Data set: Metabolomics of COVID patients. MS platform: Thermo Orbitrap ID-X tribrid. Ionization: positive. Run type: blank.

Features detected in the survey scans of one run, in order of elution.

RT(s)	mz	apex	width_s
563	88.969	1.7e6	36
563	104.948	1.4e6	23
563	139.055	3.6e5	149
564	88.953	8.8e5	73
565	123.003	1.9e6	2
565	70.981	9.5e5	2
565	285.095	5.5e5	30
565	106.964	2.5e6	6
565	113.019	4.9e5	118
565	417.240	2.3e5	5
566	104.964	2.5e6	13
566	428.230	6.3e5	4
566	425.753	5.1e5	5
566	315.039	2.2e5	25
566	122.975	1.0e6	44
566	406.249	5.5e5	5
566	141.128	3.5e5	54
566	155.030	1.3e6	162
566	108.959	9.8e5	16
567	141.014	6.4e5	164
568	106.964	2.5e6	2
568	109.024	2.8e5	143
569	129.030	1.5e6	156
570	116.984	4.5e5	49
570	89.961	1.1e6	9
570	106.964	2.4e6	3
571	120.959	5.2e5	209
571	293.136	2.5e5	12
572	169.122	2.7e5	50
572	169.086	2.2e5	3
572	127.035	3.5e6	20
572	123.003	2.0e6	19
572	118.964	1.3e6	62
572	157.104	3.9e5	29
572	299.110	2.9e6	6
572	120.980	2.8e6	68
572	168.980	1.5e6	280
572	336.202	7.3e5	6
572	277.128	6.3e5	5
572	157.050	5.7e5	5
572	361.081	3.1e5	6
573	106.964	2.4e6	4
573	385.147	4.8e5	4
574	363.165	2.5e5	4
574	203.092	3.3e5	5
574	450.745	2.2e5	4
575	439.253	3.2e5	4
575	170.978	2.4e5	44
576	428.262	5.3e5	5
576	450.244	5.2e5	5
576	447.766	5.1e5	5
576	141.050	4.6e5	96
576	209.115	4.0e5	15
577	106.964	2.5e6	19
577	70.981	1.1e6	12
577	89.961	1.1e6	15
577	108.959	9.9e5	2
577	101.009	2.9e6	20
577	169.086	2.4e5	8
578	70.981	1.2e6	21
578	331.209	9.5e5	9
578	121.987	6.8e5	205
578	309.227	3.6e5	8
579	209.154	2.4e5	9
579	127.035	3.1e6	13
579	108.959	8.5e5	15
579	183.138	2.4e5	4
580	134.997	5.5e5	33
581	472.257	4.0e5	4
582	469.779	3.8e5	4
582	193.120	4.3e5	90
582	242.175	4.2e5	4
582	104.948	1.1e6	13
582	450.275	5.0e5	4
582	135.032	3.0e5	25
583	205.086	4.9e5	39
584	133.035	2.0e6	24
584	117.989	2.7e5	123
584	283.191	2.4e5	11
585	207.136	9.6e5	9
585	327.142	5.1e5	10
586	91.957	3.7e5	11
586	164.985	2.6e5	34
586	472.288	3.5e5	5
586	376.202	3.0e5	4
586	149.012	9.8e5	105
586	144.981	4.3e5	28
586	494.270	3.9e5	4
586	213.149	3.4e5	34
587	229.141	8.4e5	14
587	198.149	8.1e5	5
587	183.136	6.0e5	4
587	315.178	4.4e5	5
587	216.160	2.2e5	6
587	209.154	3.6e5	7
587	491.792	2.7e5	4
588	215.164	5.5e5	7
588	251.126	2.8e5	22
588	238.142	2.3e5	5
589	254.173	1.2e6	6
